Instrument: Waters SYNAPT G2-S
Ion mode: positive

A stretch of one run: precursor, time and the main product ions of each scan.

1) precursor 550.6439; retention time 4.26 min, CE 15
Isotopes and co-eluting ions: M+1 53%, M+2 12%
(57.0610, 2%)
(81.0620, 1%)
(109.0609, 1%)
(212.8394, 1%)
(220.9723, 2%)
(223.7389, 1%)
(294.1115, 1%)
(296.2954, 1%)
(298.3463, 5%)
(298.3583, 2%)
(299.3527, 2%)
(309.2806, 1%)
(366.7145, 1%)
(387.1479, 1%)
(416.7712, 1%)
(436.2569, 1%)
(449.3643, 1%)
(452.3864, 1%)
(468.3036, 1%)
(482.1521, 1%)
(493.4452, 1%)
(495.2262, 1%)
(518.5181, 1%)
(528.4399, 1%)
(534.3299, 1%)
(534.6099, 1%)
(541.2566, 2%)
(550.6439, 100%)

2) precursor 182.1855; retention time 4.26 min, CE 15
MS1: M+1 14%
(82.0454, 7%)
(83.0779, 5%)
(96.0606, 6%)
(103.0470, 5%)
(112.0101, 3%)
(114.9722, 5%)
(120.0354, 9%)
(137.0997, 4%)
(142.9170, 4%)
(152.0526, 7%)
(165.0412, 16%)
(165.0955, 12%)
(165.1329, 8%)
(182.1849, 100%)

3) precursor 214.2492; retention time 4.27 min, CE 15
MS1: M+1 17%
(97.0933, 2%)
(157.0842, 6%)
(159.0885, 5%)
(189.0624, 2%)
(199.1384, 2%)
(214.2493, 100%)

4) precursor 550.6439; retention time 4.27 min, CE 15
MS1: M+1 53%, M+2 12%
(95.0777, 2%)
(105.0648, 1%)
(109.0954, 1%)
(111.1112, 1%)
(112.0765, 1%)
(159.0960, 1%)
(215.0767, 1%)
(220.2101, 1%)
(239.2313, 1%)
(265.2722, 1%)
(296.3311, 1%)
(298.3425, 4%)
(298.3505, 6%)
(299.3441, 2%)
(299.3523, 5%)
(314.9266, 3%)
(338.7997, 1%)
(347.2227, 1%)
(353.4016, 2%)
(358.1787, 1%)
(371.1086, 1%)
(378.3706, 1%)
(379.3553, 1%)
(408.2981, 1%)
(456.0574, 1%)
(517.8315, 1%)
(518.5978, 1%)
(550.6419, 100%)

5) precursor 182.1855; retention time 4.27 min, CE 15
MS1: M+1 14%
(83.0781, 19%)
(95.0513, 19%)
(105.0625, 23%)
(111.0386, 11%)
(139.0495, 27%)
(143.0659, 25%)
(154.0590, 55%)
(154.2001, 14%)
(165.0992, 42%)
(169.0830, 15%)
(182.1835, 100%)
(182.1880, 42%)

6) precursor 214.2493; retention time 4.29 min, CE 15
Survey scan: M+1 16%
(152.0243, 3%)
(162.0072, 1%)
(162.0849, 1%)
(167.0682, 4%)
(168.0643, 2%)
(169.0836, 2%)
(214.2500, 100%)

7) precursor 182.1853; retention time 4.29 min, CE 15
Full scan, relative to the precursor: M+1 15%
(105.9464, 20%)
(108.0370, 13%)
(115.0461, 27%)
(137.1007, 58%)
(171.1488, 88%)
(182.1853, 100%)

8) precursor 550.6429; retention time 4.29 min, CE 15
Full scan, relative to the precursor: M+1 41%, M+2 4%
(67.0485, 1%)
(69.0608, 2%)
(85.0944, 2%)
(109.0928, 2%)
(123.1092, 1%)
(143.0793, 1%)
(243.2878, 2%)
(244.8789, 2%)
(255.1500, 1%)
(291.0094, 1%)
(296.3313, 1%)
(297.3063, 2%)
(298.3402, 4%)
(298.3481, 15%)
(298.9324, 1%)
(299.3500, 4%)
(302.3679, 1%)
(313.3253, 1%)
(333.3019, 1%)
(336.9662, 2%)
(424.5174, 1%)
(474.7592, 2%)
(511.9789, 1%)
(516.4328, 1%)
(523.7902, 1%)
(534.1768, 1%)
(540.8376, 1%)
(550.6429, 100%)

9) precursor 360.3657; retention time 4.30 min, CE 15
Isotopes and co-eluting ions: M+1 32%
(58.0574, 1%)
(91.0470, 11%)
(92.0548, 1%)
(92.1089, 22%)
(119.0780, 1%)
(134.0542, 1%)
(167.1007, 1%)
(209.1137, 1%)
(220.1408, 1%)
(226.2501, 1%)
(251.1542, 1%)
(268.2997, 42%)
(268.8072, 1%)
(269.2927, 1%)
(269.3036, 9%)
(269.8156, 2%)
(269.8263, 1%)
(270.2797, 1%)
(287.6859, 1%)
(316.2730, 3%)
(327.9692, 1%)
(334.7275, 1%)
(341.3575, 1%)
(344.1952, 1%)
(346.1688, 1%)
(346.1810, 1%)
(356.6742, 1%)
(360.3661, 100%)

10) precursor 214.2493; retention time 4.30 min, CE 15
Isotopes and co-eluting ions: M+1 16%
(78.0398, 2%)
(112.0705, 6%)
(156.1718, 2%)
(214.2501, 100%)

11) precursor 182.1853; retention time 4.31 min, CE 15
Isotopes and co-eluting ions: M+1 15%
(83.0804, 29%)
(100.1039, 42%)
(100.1083, 28%)
(109.0701, 10%)
(137.1007, 13%)
(182.1839, 100%)

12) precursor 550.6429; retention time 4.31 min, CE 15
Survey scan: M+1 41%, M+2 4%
(81.0627, 1%)
(95.0777, 1%)
(107.0433, 1%)
(137.1263, 1%)
(140.0772, 1%)
(151.0112, 1%)
(240.2356, 1%)
(267.0018, 2%)
(283.2605, 1%)
(290.1122, 1%)
(296.3010, 1%)
(296.3299, 1%)
(297.3360, 1%)
(298.3490, 5%)
(299.3564, 1%)
(357.0610, 1%)
(381.1634, 1%)
(389.9917, 1%)
(404.4013, 1%)
(437.9023, 1%)
(439.4171, 1%)
(468.4490, 1%)
(487.4599, 1%)
(500.2221, 1%)
(521.5563, 2%)
(524.6156, 1%)
(546.5406, 1%)
(550.6422, 100%)

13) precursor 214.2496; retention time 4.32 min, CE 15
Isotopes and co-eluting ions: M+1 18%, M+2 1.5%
(100.9658, 4%)
(117.0612, 2%)
(131.0785, 6%)
(177.8529, 2%)
(214.2494, 100%)

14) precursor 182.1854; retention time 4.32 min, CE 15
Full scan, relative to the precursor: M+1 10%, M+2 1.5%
(95.0519, 28%)
(100.1058, 100%)
(109.0667, 51%)
(123.0854, 31%)
(134.0716, 22%)
(137.0995, 98%)
(146.8369, 29%)
(152.0581, 34%)
(165.0982, 60%)
(182.1884, 84%)

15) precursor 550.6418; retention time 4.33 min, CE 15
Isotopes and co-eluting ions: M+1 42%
(57.0636, 1%)
(67.0469, 1%)
(80.9384, 3%)
(151.1403, 1%)
(183.1278, 1%)
(194.0986, 1%)
(216.8883, 1%)
(239.1390, 1%)
(255.1069, 1%)
(283.9000, 1%)
(298.2985, 1%)
(298.3482, 9%)
(299.3434, 3%)
(313.2766, 1%)
(331.2973, 1%)
(333.1332, 1%)
(343.3278, 1%)
(357.0818, 2%)
(392.9541, 1%)
(395.6885, 1%)
(431.7582, 1%)
(433.7951, 1%)
(472.8024, 1%)
(478.0352, 1%)
(488.9422, 2%)
(496.0802, 1%)
(521.4092, 1%)
(550.6412, 100%)

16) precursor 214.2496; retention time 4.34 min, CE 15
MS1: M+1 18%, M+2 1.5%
(129.0561, 2%)
(157.0753, 2%)
(162.1229, 3%)
(163.1429, 5%)
(176.0860, 2%)
(186.0887, 2%)
(188.1397, 3%)
(189.0714, 2%)
(199.0931, 3%)
(214.2496, 100%)

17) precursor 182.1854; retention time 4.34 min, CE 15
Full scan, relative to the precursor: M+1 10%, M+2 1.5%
(83.0785, 27%)
(84.0805, 8%)
(96.0622, 12%)
(137.1003, 27%)
(165.0964, 14%)
(182.1854, 100%)

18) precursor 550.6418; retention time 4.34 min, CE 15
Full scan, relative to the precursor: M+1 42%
(79.0461, 1%)
(83.0777, 1%)
(97.0902, 1%)
(110.0951, 1%)
(112.8887, 1%)
(115.0821, 1%)
(131.0647, 1%)
(240.2627, 1%)
(281.3006, 1%)
(298.3473, 13%)
(299.3492, 2%)
(299.3557, 1%)
(300.3101, 2%)
(304.1272, 1%)
(329.8014, 1%)
(332.2902, 1%)
(370.7131, 1%)
(435.1802, 2%)
(472.6626, 1%)
(473.8456, 1%)
(487.3466, 1%)
(487.8942, 1%)
(502.9697, 1%)
(508.3503, 2%)
(515.3646, 1%)
(516.1683, 1%)
(533.3890, 1%)
(550.6425, 100%)

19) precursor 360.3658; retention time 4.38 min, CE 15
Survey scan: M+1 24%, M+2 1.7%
(78.0408, 2%)
(91.0475, 14%)
(107.0810, 1%)
(134.0872, 1%)
(136.0712, 1%)
(141.0859, 1%)
(160.1061, 1%)
(169.1201, 1%)
(172.8669, 1%)
(185.0062, 1%)
(187.1475, 1%)
(234.1491, 1%)
(236.7929, 1%)
(242.2823, 2%)
(268.2928, 12%)
(268.2998, 38%)
(269.2979, 3%)
(270.3084, 1%)
(271.3104, 1%)
(286.1974, 1%)
(287.1222, 1%)
(307.0703, 2%)
(317.1339, 1%)
(325.9858, 1%)
(328.9698, 1%)
(344.2662, 1%)
(345.2582, 1%)
(360.3662, 100%)

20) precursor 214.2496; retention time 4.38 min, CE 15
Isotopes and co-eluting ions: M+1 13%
(110.0653, 2%)
(112.1049, 14%)
(118.0594, 3%)
(120.0604, 4%)
(130.0589, 4%)
(142.0716, 3%)
(172.0472, 5%)
(188.1247, 3%)
(214.2497, 100%)

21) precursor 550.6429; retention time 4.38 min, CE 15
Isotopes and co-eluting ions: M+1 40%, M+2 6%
(81.0624, 1%)
(109.0959, 1%)
(140.1011, 1%)
(216.1520, 2%)
(226.0681, 1%)
(248.1159, 2%)
(288.2915, 2%)
(296.3384, 4%)
(297.3364, 1%)
(298.3443, 4%)
(298.3509, 3%)
(299.3498, 2%)
(300.3562, 1%)
(300.9095, 1%)
(311.2136, 1%)
(333.1457, 1%)
(336.8140, 1%)
(360.8455, 1%)
(364.7147, 1%)
(417.1285, 1%)
(418.4023, 1%)
(441.2884, 1%)
(489.4795, 1%)
(497.7176, 1%)
(520.4086, 1%)
(525.9706, 1%)
(542.5956, 1%)
(550.6425, 100%)

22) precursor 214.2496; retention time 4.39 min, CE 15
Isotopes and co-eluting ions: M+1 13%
(138.9450, 3%)
(153.0633, 1%)
(154.1539, 1%)
(156.0752, 3%)
(170.0307, 1%)
(185.9565, 2%)
(214.2499, 100%)

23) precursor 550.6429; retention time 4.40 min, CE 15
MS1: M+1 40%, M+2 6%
(69.0621, 1%)
(110.0994, 1%)
(116.9055, 1%)
(138.0476, 1%)
(149.0420, 1%)
(153.0946, 1%)
(169.1140, 1%)
(265.0160, 1%)
(283.2644, 1%)
(296.2951, 1%)
(296.3250, 1%)
(296.3344, 4%)
(297.3346, 2%)
(298.3479, 9%)
(299.3457, 1%)
(299.3520, 1%)
(316.2977, 1%)
(404.2958, 1%)
(417.3111, 1%)
(418.1243, 1%)
(427.2508, 1%)
(446.3798, 2%)
(449.7498, 2%)
(459.0967, 2%)
(466.3080, 1%)
(486.9458, 1%)
(550.6427, 100%)

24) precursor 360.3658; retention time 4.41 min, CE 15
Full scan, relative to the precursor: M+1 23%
(51.0420, 1%)
(58.0559, 1%)
(90.0106, 1%)
(91.0470, 16%)
(92.0519, 2%)
(106.0799, 1%)
(107.8608, 2%)
(134.0877, 1%)
(149.1754, 2%)
(179.1123, 1%)
(180.9278, 1%)
(195.0842, 2%)
(224.7563, 1%)
(225.9615, 1%)
(227.1292, 1%)
(234.1832, 3%)
(241.2705, 2%)
(257.0739, 1%)
(268.2987, 43%)
(269.3019, 14%)
(269.3094, 3%)
(270.3084, 1%)
(286.1110, 1%)
(287.2328, 1%)
(295.7744, 1%)
(314.8470, 1%)
(342.0155, 2%)
(360.3662, 100%)

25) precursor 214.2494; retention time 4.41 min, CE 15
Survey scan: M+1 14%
(97.0664, 7%)
(124.0696, 4%)
(130.0626, 2%)
(148.0675, 2%)
(159.0830, 3%)
(162.0458, 4%)
(174.0963, 4%)
(183.0733, 3%)
(214.2507, 100%)

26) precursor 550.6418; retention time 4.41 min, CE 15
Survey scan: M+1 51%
(67.0462, 1%)
(89.0530, 1%)
(95.0787, 1%)
(123.1115, 2%)
(212.8376, 1%)
(237.0779, 1%)
(281.2901, 1%)
(296.3422, 1%)
(298.3456, 11%)
(299.3487, 1%)
(343.1537, 1%)
(351.6947, 1%)
(381.2810, 1%)
(405.9886, 3%)
(415.9573, 1%)
(419.4078, 1%)
(434.7123, 1%)
(437.9750, 1%)
(503.1935, 1%)
(514.7981, 1%)
(516.6827, 1%)
(518.9551, 1%)
(535.4267, 1%)
(549.1132, 1%)
(550.6431, 100%)

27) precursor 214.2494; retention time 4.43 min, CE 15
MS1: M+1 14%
(94.9554, 3%)
(122.0869, 2%)
(129.0654, 3%)
(132.9153, 2%)
(139.1068, 4%)
(146.0908, 2%)
(170.0930, 4%)
(175.1071, 5%)
(214.2492, 100%)

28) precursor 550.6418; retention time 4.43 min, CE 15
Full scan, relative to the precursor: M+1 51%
(95.0776, 1%)
(100.0733, 1%)
(157.0954, 1%)
(225.2197, 1%)
(237.1025, 1%)
(258.8998, 1%)
(296.3322, 1%)
(298.3478, 9%)
(299.3462, 3%)
(300.3553, 1%)
(335.9376, 1%)
(338.8465, 1%)
(347.0893, 1%)
(372.7440, 1%)
(381.2424, 1%)
(409.1401, 1%)
(414.2948, 1%)
(442.4648, 1%)
(456.3085, 1%)
(460.0912, 1%)
(474.3957, 1%)
(480.0628, 1%)
(487.2306, 1%)
(494.9918, 1%)
(519.8806, 1%)
(533.5544, 1%)
(540.1457, 1%)
(550.6435, 100%)

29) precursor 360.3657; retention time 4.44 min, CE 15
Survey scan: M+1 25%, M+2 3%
(91.0470, 14%)
(93.9644, 1%)
(109.0381, 1%)
(131.0746, 1%)
(137.1109, 1%)
(172.9474, 1%)
(174.0990, 1%)
(174.1279, 2%)
(180.9599, 1%)
(193.1646, 1%)
(205.2440, 1%)
(215.8573, 1%)
(261.9479, 1%)
(266.8480, 2%)
(268.1726, 1%)
(268.2990, 39%)
(268.8405, 1%)
(269.3016, 13%)
(274.9458, 1%)
(276.0727, 1%)
(276.2708, 1%)
(291.1875, 1%)
(297.9147, 1%)
(300.1575, 2%)
(315.1945, 1%)
(326.0562, 1%)
(355.0290, 1%)
(360.3667, 100%)

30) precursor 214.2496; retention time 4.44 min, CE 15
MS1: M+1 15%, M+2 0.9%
(105.0639, 6%)
(131.0427, 11%)
(135.0854, 5%)
(155.1107, 8%)
(156.0695, 8%)
(169.0863, 7%)
(214.2471, 100%)
(214.2519, 68%)

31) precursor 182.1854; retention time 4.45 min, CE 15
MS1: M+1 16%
(100.1040, 10%)
(122.0776, 9%)
(124.0884, 15%)
(137.0876, 17%)
(162.8221, 26%)
(165.0950, 7%)
(166.1287, 27%)
(182.1868, 100%)

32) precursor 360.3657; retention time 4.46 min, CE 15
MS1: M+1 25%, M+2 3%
(91.0445, 4%)
(91.0478, 8%)
(92.0511, 2%)
(93.0636, 1%)
(95.0051, 1%)
(107.0841, 1%)
(114.1186, 1%)
(137.0919, 1%)
(148.1075, 1%)
(196.8671, 2%)
(210.0914, 1%)
(257.9429, 1%)
(260.1656, 1%)
(268.2992, 24%)
(269.2950, 2%)
(269.3032, 7%)
(269.3096, 3%)
(270.2400, 1%)
(270.3018, 1%)
(271.3407, 1%)
(296.9145, 1%)
(302.9257, 1%)
(312.9320, 1%)
(322.0804, 1%)
(327.9680, 1%)
(328.9791, 1%)
(342.2107, 1%)
(360.3660, 100%)

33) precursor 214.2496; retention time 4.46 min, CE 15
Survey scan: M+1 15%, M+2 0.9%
(145.0839, 3%)
(159.0830, 4%)
(214.2500, 100%)

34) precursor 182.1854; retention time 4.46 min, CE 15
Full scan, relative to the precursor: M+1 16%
(57.9294, 11%)
(98.9527, 14%)
(98.9678, 14%)
(100.1079, 18%)
(137.1045, 54%)
(167.1526, 77%)
(182.1857, 100%)

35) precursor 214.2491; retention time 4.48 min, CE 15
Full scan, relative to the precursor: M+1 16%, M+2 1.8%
(96.0798, 2%)
(105.0648, 1%)
(134.8192, 2%)
(159.0829, 2%)
(188.1366, 3%)
(214.2489, 100%)

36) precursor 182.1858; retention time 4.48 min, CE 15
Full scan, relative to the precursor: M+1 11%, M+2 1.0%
(100.1062, 43%)
(182.1883, 100%)

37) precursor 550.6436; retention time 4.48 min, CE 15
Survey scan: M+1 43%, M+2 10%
(67.0462, 1%)
(95.0784, 4%)
(109.0906, 1%)
(116.0415, 2%)
(137.1282, 4%)
(180.1672, 1%)
(212.8377, 2%)
(232.1670, 1%)
(240.2433, 3%)
(245.2143, 1%)
(253.1680, 1%)
(282.2781, 2%)
(298.3498, 7%)
(299.3501, 2%)
(303.1804, 1%)
(312.3215, 1%)
(314.8855, 2%)
(325.1246, 1%)
(337.7360, 1%)
(412.4051, 1%)
(420.9983, 1%)
(437.1137, 2%)
(452.0611, 1%)
(457.0567, 1%)
(479.8767, 1%)
(511.5238, 2%)
(537.5510, 1%)
(550.6431, 100%)

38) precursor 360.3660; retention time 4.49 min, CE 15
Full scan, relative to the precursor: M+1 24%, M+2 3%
(58.0568, 1%)
(91.0468, 13%)
(106.0648, 1%)
(114.8890, 1%)
(119.0802, 1%)
(144.0873, 1%)
(173.1243, 1%)
(226.1618, 1%)
(268.2967, 36%)
(268.8810, 1%)
(268.9306, 1%)
(269.3005, 1%)
(269.3210, 2%)
(270.1718, 1%)
(284.7997, 1%)
(285.2171, 1%)
(294.0778, 1%)
(316.2081, 1%)
(318.0755, 1%)
(324.1503, 1%)
(328.9700, 2%)
(329.9658, 1%)
(336.0219, 2%)
(360.3660, 100%)

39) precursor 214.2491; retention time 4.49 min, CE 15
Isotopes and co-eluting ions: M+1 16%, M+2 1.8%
(85.0944, 7%)
(131.0696, 3%)
(140.1374, 6%)
(146.0511, 4%)
(146.0814, 3%)
(171.0880, 2%)
(195.1124, 11%)
(214.2506, 100%)

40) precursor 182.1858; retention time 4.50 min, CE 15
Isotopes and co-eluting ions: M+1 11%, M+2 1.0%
(83.0796, 20%)
(108.0907, 59%)
(109.0689, 10%)
(114.0266, 12%)
(119.0637, 28%)
(165.0958, 11%)
(182.1828, 100%)
(182.1880, 94%)

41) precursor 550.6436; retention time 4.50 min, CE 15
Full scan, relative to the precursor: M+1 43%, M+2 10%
(85.0944, 1%)
(89.0159, 1%)
(95.0776, 1%)
(109.0930, 1%)
(243.2811, 1%)
(251.1070, 1%)
(268.2608, 1%)
(283.2492, 1%)
(288.2521, 1%)
(294.2787, 1%)
(298.3472, 10%)
(299.3484, 1%)
(300.3472, 1%)
(332.2249, 1%)
(361.7094, 1%)
(403.4973, 1%)
(403.7335, 1%)
(414.3242, 1%)
(421.3483, 1%)
(477.0652, 3%)
(490.1377, 1%)
(491.5333, 1%)
(492.2892, 1%)
(505.4714, 1%)
(527.3372, 2%)
(533.4510, 1%)
(534.1371, 1%)
(550.6426, 100%)

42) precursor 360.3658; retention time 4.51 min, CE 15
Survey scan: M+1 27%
(58.0579, 1%)
(65.0320, 1%)
(91.0471, 21%)
(154.0535, 1%)
(206.0213, 1%)
(258.1660, 2%)
(265.9551, 2%)
(268.2982, 41%)
(269.3023, 19%)
(270.3087, 1%)
(271.9748, 1%)
(273.1629, 1%)
(273.1945, 1%)
(280.8213, 2%)
(284.2905, 1%)
(284.3170, 1%)
(293.1238, 1%)
(297.9134, 1%)
(300.2949, 1%)
(306.2020, 1%)
(312.8781, 1%)
(325.2343, 2%)
(332.1093, 1%)
(337.8616, 1%)
(340.0550, 1%)
(344.2659, 1%)
(352.6503, 1%)
(360.3664, 100%)

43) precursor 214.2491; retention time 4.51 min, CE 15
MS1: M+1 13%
(90.0531, 9%)
(145.0571, 3%)
(159.9356, 4%)
(165.1076, 3%)
(182.8822, 2%)
(185.8040, 9%)
(198.0604, 2%)
(214.2496, 100%)

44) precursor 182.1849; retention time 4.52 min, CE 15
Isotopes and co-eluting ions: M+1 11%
(83.0800, 30%)
(85.0692, 14%)
(112.0675, 8%)
(123.9686, 6%)
(165.0962, 40%)
(182.1850, 100%)

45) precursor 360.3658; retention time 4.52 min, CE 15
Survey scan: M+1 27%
(58.0575, 2%)
(67.0474, 1%)
(91.0480, 25%)
(92.0491, 2%)
(106.8467, 1%)
(119.0792, 1%)
(132.0395, 1%)
(163.1467, 3%)
(193.0674, 1%)
(202.0717, 1%)
(215.2520, 1%)
(248.7793, 1%)
(268.2993, 50%)
(268.7151, 1%)
(269.3005, 6%)
(269.3060, 5%)
(270.1826, 1%)
(270.3040, 1%)
(283.2433, 3%)
(283.8932, 1%)
(288.2376, 2%)
(305.6973, 12%)
(306.1324, 1%)
(326.9741, 1%)
(328.9580, 1%)
(328.9748, 1%)
(352.7667, 2%)
(360.3675, 100%)

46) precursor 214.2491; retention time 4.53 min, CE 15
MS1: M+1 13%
(80.2568, 2%)
(214.2498, 100%)

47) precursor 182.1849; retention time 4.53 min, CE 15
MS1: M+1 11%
(95.0520, 23%)
(100.1044, 12%)
(114.0163, 16%)
(128.9467, 12%)
(137.1016, 28%)
(139.1407, 15%)
(165.0996, 44%)
(168.0754, 23%)
(182.1856, 100%)

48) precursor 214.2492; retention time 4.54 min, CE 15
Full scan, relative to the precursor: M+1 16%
(131.0669, 2%)
(135.0838, 4%)
(187.0820, 2%)
(192.7686, 2%)
(199.0924, 3%)
(214.2487, 100%)

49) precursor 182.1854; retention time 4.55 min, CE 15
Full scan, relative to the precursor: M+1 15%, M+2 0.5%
(83.0796, 22%)
(96.0622, 27%)
(100.1038, 19%)
(133.0742, 32%)
(137.1302, 40%)
(182.1848, 100%)

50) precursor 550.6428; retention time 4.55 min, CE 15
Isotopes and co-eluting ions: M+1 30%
(57.0144, 1%)
(83.0780, 1%)
(95.0776, 1%)
(111.1088, 1%)
(121.0930, 2%)
(148.0319, 1%)
(251.0493, 1%)
(264.2561, 1%)
(279.0515, 2%)
(296.3235, 1%)
(297.3330, 1%)
(298.0682, 1%)
(298.3467, 18%)
(299.3493, 2%)
(357.3506, 1%)
(361.9726, 1%)
(366.7883, 1%)
(409.1821, 2%)
(440.2408, 1%)
(453.1771, 1%)
(478.3649, 1%)
(485.1725, 1%)
(508.7816, 1%)
(525.2137, 1%)
(527.6553, 1%)
(536.1970, 1%)
(546.4803, 1%)
(550.6425, 100%)

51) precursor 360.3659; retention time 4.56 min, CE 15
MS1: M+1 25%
(55.0469, 1%)
(65.0320, 1%)
(67.0462, 1%)
(91.0475, 20%)
(92.0499, 1%)
(134.0910, 1%)
(137.0751, 1%)
(141.0824, 1%)
(198.9304, 1%)
(206.1156, 1%)
(246.7298, 1%)
(268.2997, 53%)
(268.8708, 2%)
(269.2961, 3%)
(269.3048, 9%)
(270.2983, 1%)
(272.2666, 1%)
(277.8604, 1%)
(289.7941, 1%)
(297.9185, 2%)
(298.9137, 1%)
(302.2828, 3%)
(311.1329, 3%)
(313.1589, 1%)
(327.9714, 2%)
(346.1265, 1%)
(349.0375, 1%)
(360.3662, 100%)
